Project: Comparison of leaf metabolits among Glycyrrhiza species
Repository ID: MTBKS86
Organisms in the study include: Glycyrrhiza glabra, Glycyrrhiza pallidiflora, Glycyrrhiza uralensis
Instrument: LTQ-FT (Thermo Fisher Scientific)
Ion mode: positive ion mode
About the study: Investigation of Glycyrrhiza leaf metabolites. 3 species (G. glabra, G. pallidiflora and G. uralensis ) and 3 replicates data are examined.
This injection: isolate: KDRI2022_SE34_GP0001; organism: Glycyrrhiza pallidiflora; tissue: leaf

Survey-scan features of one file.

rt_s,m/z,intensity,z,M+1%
1255,205.097,1.7e5,1,14
1257,573.266,6.5e5,1,27
1257,573.244,1.2e5,1,23
1258,386.202,2.2e5,1,14
1258,561.172,1.4e5,1,21
1258,391.158,1.3e5,-,-
1271,235.181,1.0e5,-,-
1272,467.189,1.3e5,1,20
1275,448.194,2.4e5,1,20
1290,386.202,1.8e5,1,8
1290,391.158,1.3e5,1,23
1293,409.243,2.3e5,1,21
1301,431.225,2.2e5,1,19
1303,373.222,2.5e5,1,23
1303,387.126,1.3e5,1,24
1303,1004.414,1.1e5,1,52
1310,323.074,1.0e5,1,20
1316,1157.294,1.1e5,1,66
1317,579.150,1.8e6,1,30
1317,579.128,3.0e5,1,26
1317,1174.320,1.2e5,1,77
1326,429.210,1.4e5,1,25
1326,424.254,1.3e5,1,19
1327,387.126,1.9e5,1,16
1327,382.171,1.4e5,1,14
1328,727.209,1.1e5,1,42
1335,379.064,1.0e5,1,14
1341,235.181,1.0e5,-,-
1349,376.038,2.3e5,-,-
1372,376.038,2.5e5,-,-
1372,235.181,1.2e5,-,-
1374,773.201,1.1e5,1,62
1376,773.214,5.8e5,1,47
1376,773.174,1.3e5,1,39
1378,795.197,1.1e5,1,36
1381,727.209,1.1e5,1,38
1381,405.212,1.0e5,1,18
1386,627.156,1.7e5,1,26
1387,235.181,1.1e5,-,-
1392,579.150,4.4e5,1,26
